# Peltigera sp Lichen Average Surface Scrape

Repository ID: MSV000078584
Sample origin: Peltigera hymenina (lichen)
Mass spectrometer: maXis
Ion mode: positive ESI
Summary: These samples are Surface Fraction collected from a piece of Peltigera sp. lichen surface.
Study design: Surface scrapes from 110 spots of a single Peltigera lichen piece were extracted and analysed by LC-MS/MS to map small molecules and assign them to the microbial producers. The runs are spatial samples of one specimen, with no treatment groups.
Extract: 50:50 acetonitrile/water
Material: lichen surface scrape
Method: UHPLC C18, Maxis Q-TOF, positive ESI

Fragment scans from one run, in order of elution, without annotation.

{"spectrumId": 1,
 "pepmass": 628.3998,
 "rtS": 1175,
 "mz": [217.1037,226.9474,306.0559,316.2583,317.1651,352.9135,443.0778,461.1692,490.8595,493.4204,499.3314,500.3593,588.3563,589.3754,598.3729,625.4126,625.9034,628.4075],
 "intensity": [10,16,14,9,10,12,10,10,13,10,12,13,11,11,12,18,10,100]}

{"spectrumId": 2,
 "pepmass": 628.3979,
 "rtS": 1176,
 "mz": [127.1664,164.9175,173.0777,216.8576,249.2873,331.7996,342.0066,352.8951,387.2541,413.2852,496.2723,526.4059,563.2978,581.5071,590.7491,591.4557,599.3038,628.4038],
 "intensity": [10,9,9,11,11,10,9,11,9,10,11,10,11,11,9,9,9,100]}

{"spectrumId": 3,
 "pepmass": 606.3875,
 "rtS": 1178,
 "mz": [173.0792,197.9692,200.9488,226.9426,265.9572,295.1035,329.1071,362.9177,441.2986,469.9226,539.3705,557.9717,564.9989,570.7902,603.4089,604.4039,604.8798,606.3909],
 "intensity": [19,7,8,8,11,8,7,8,9,11,10,7,7,9,20,14,8,100]}

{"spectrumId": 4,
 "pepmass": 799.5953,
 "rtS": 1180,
 "mz": [136.1238,171.0021,204.9811,226.9498,231.2543,315.1649,332.9423,381.2917,441.2961,442.3000,443.3069,487.1580,498.8789,605.9089,741.6209,782.5458,797.5351,797.6079],
 "intensity": [10,10,10,27,11,11,10,15,100,31,19,12,11,10,10,10,11,12]}

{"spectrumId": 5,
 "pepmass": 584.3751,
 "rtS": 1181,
 "mz": [90.9739,103.0116,122.0540,156.1496,226.9500,242.9141,245.0935,259.1718,379.9014,447.9020,520.3577,537.3660,541.4275,546.0286,572.4508,581.3137,582.3875,584.3791],
 "intensity": [9,9,10,10,30,9,10,11,14,11,10,9,9,9,10,10,10,100]}

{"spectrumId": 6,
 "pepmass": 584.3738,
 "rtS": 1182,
 "mz": [158.9630,164.1511,188.1004,226.9495,227.9425,315.1084,375.2563,408.3101,441.3150,447.9061,451.2140,509.4326,519.2730,538.3768,541.3920,581.8890,582.3723,584.3759],
 "intensity": [14,10,10,11,16,10,9,11,10,22,9,11,9,11,10,9,9,100]}

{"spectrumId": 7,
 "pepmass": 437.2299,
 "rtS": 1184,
 "mz": [110.8417,159.1187,178.8810,226.9616,231.7512,245.2281,305.2038,340.3412,351.6624,357.3483,358.3474,366.7011,369.1291,371.1630,393.8938,399.2566,426.4169,437.2326],
 "intensity": [9,10,9,7,9,12,7,9,8,13,9,9,7,30,9,9,9,100]}

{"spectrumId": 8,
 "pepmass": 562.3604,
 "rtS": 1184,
 "mz": [89.9859,136.0056,226.9498,271.0031,300.2242,362.9228,364.2050,430.9117,492.3340,493.8013,498.1346,498.8985,525.3936,547.6078,559.3864,559.5237,560.3745,560.5180],
 "intensity": [22,18,59,21,20,33,21,21,19,23,19,25,21,19,80,100,33,48]}

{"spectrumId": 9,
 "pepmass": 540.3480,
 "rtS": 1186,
 "mz": [126.0287,129.9852,226.9494,265.9531,277.1580,282.2737,298.1721,362.9183,401.9345,427.6587,441.2979,469.3504,474.1376,481.3548,483.3657,491.4023,537.5765,540.3508],
 "intensity": [12,11,15,21,12,30,13,10,12,15,26,21,14,10,10,11,16,100]}

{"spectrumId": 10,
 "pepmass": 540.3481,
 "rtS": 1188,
 "mz": [135.0048,144.9332,161.0201,162.0522,172.9705,236.8544,265.9582,277.9709,362.9253,403.9236,413.2451,441.2944,442.3013,469.4046,503.8123,525.3749,537.8593,540.3559],
 "intensity": [16,9,9,10,9,9,9,12,13,10,11,13,10,9,10,9,9,100]}

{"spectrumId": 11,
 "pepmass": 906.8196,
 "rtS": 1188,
 "mz": [158.9581,163.0825,226.9491,239.9337,265.9614,294.9398,362.9280,441.2931,442.2881,443.2987,491.3488,498.8953,555.2358,566.8800,634.8684,770.8635,838.8472,906.8252],
 "intensity": [21,13,100,12,20,19,39,12,20,12,24,14,15,14,28,24,17,18]}

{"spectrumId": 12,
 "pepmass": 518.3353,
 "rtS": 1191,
 "mz": [158.9652,198.0963,252.1781,265.9687,266.9790,272.2373,293.1662,294.9273,336.9324,359.2020,378.9110,379.9195,411.8998,436.9674,447.9048,451.3378,515.3632,518.3405],
 "intensity": [9,8,7,7,7,7,8,7,8,8,10,8,8,8,7,7,18,100]}

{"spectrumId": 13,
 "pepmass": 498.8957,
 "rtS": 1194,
 "mz": [60.9824,90.9781,158.9650,177.1128,226.9507,227.9502,228.9418,265.9682,294.9428,330.2469,362.9262,429.3391,430.9192,455.3123,468.3018,496.3289,496.8293,497.3232],
 "intensity": [8,7,36,9,100,13,8,7,8,8,38,9,12,7,7,51,24,9]}

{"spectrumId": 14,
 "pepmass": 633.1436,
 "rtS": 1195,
 "mz": [158.9622,173.0831,226.9501,294.9360,362.9271,429.3283,430.9161,498.8993,499.2614,550.9762,565.3182,566.8857,630.1779,631.1780,631.4382,631.5417,631.5794,633.1487],
 "intensity": [20,8,47,7,60,9,48,4,5,4,4,8,4,6,13,5,6,100]}

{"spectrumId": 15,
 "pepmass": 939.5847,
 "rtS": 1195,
 "mz": [158.9618,174.9341,225.8746,226.9500,261.1373,299.1528,302.2003,362.9311,371.1513,388.1598,430.9185,441.2964,446.8784,466.3651,498.8879,523.3787,634.8627,937.7778],
 "intensity": [39,31,39,100,34,34,34,58,31,31,68,37,38,35,40,50,31,51]}

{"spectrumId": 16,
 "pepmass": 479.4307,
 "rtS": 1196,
 "mz": [106.8797,125.1050,166.0930,173.0726,226.9457,250.1745,252.8703,321.3275,379.2435,406.4316,421.3643,441.2990,442.2992,443.9967,444.7897,461.4267,462.4304,464.4157],
 "intensity": [24,26,21,22,23,21,24,66,23,26,75,100,59,23,24,97,35,21]}

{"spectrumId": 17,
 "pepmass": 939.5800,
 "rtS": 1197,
 "mz": [102.1247,158.9553,217.1036,220.8766,226.9495,294.9294,341.4064,371.1734,403.9706,408.9544,430.9169,439.9244,498.8866,617.2295,673.8849,702.5068,922.1248,939.5917],
 "intensity": [7,10,8,7,34,7,7,7,6,6,7,7,9,6,6,7,7,100]}

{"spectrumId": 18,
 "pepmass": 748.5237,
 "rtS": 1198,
 "mz": [158.9613,197.1715,216.9314,226.9471,250.1669,319.2375,320.8612,430.9045,438.1632,446.8845,530.2879,614.9897,627.3713,679.1997,686.5697,744.6630,745.6259,748.5256],
 "intensity": [6,7,9,32,6,7,7,9,7,7,8,7,7,7,6,6,7,100]}

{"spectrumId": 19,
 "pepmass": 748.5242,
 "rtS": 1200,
 "mz": [129.9850,137.0891,147.0853,150.0376,151.1270,226.9480,301.1451,302.2756,319.2419,430.9128,468.8386,496.3192,524.3248,567.8840,660.4310,701.6259,730.5290,748.5324],
 "intensity": [4,5,4,5,4,8,4,4,4,7,4,7,4,4,4,4,4,100]}

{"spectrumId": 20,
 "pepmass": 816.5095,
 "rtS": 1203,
 "mz": [226.9502,243.9514,362.9306,371.1629,373.1469,378.9053,420.7141,458.6633,524.8034,607.3399,738.9669,748.5319,749.5366,750.5403,770.5106,795.4934,814.5835,816.4978],
 "intensity": [8,5,6,6,6,5,5,6,5,6,6,100,46,16,6,5,5,5]}

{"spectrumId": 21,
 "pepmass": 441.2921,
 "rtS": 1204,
 "mz": [85.0997,144.0739,192.1762,229.1675,267.1697,269.2722,315.1568,336.9528,338.9799,354.6842,370.8974,371.1082,371.1667,371.2817,372.1664,438.2482,439.2378,441.2972],
 "intensity": [4,5,4,4,4,4,7,5,4,4,4,5,6,5,5,8,5,100]}

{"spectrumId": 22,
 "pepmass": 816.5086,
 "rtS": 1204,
 "mz": [104.9976,150.1279,217.1095,226.9474,234.8850,261.2236,362.9256,399.2520,586.4749,702.8676,748.5314,749.3676,749.5315,750.5427,754.6808,770.4992,814.5530,816.5150],
 "intensity": [6,8,5,12,5,5,9,6,6,6,100,7,73,15,6,5,5,8]}

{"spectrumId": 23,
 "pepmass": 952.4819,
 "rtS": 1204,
 "mz": [160.8833,161.0980,226.9516,242.9228,265.9616,286.9886,362.9246,371.1619,440.1791,495.3232,541.9209,576.2620,748.5307,749.5283,794.5428,816.5096,906.4575,908.4739],
 "intensity": [10,11,26,20,10,11,17,15,12,10,11,10,100,45,9,18,14,10]}

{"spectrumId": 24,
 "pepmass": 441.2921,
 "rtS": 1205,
 "mz": [135.0345,169.1203,179.0964,203.1784,300.9449,306.8991,318.2399,371.3000,377.2297,406.1618,413.1795,413.3615,423.3516,438.2271,439.3394,439.3966,439.5237,441.2964],
 "intensity": [7,6,7,5,7,6,7,6,8,6,7,6,5,10,8,6,8,100]}

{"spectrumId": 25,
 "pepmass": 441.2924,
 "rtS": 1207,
 "mz": [158.9644,191.1761,197.9695,203.0623,226.9481,306.8942,309.8878,354.3248,371.1591,373.1696,374.1977,385.2980,400.3149,421.3561,423.3649,439.3190,439.3697,441.2966],
 "intensity": [9,7,8,7,11,8,8,7,17,8,9,7,7,24,8,7,10,100]}

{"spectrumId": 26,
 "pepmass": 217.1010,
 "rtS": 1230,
 "mz": [90.9173,102.0968,137.9671,141.9545,154.0630,158.9625,158.9952,174.9446,176.9511,176.9725,181.0894,182.9369,188.9237,194.9986,200.9918,203.9087,213.7854,217.1049],
 "intensity": [5,4,4,5,5,11,5,6,4,8,4,4,5,5,6,5,4,100]}
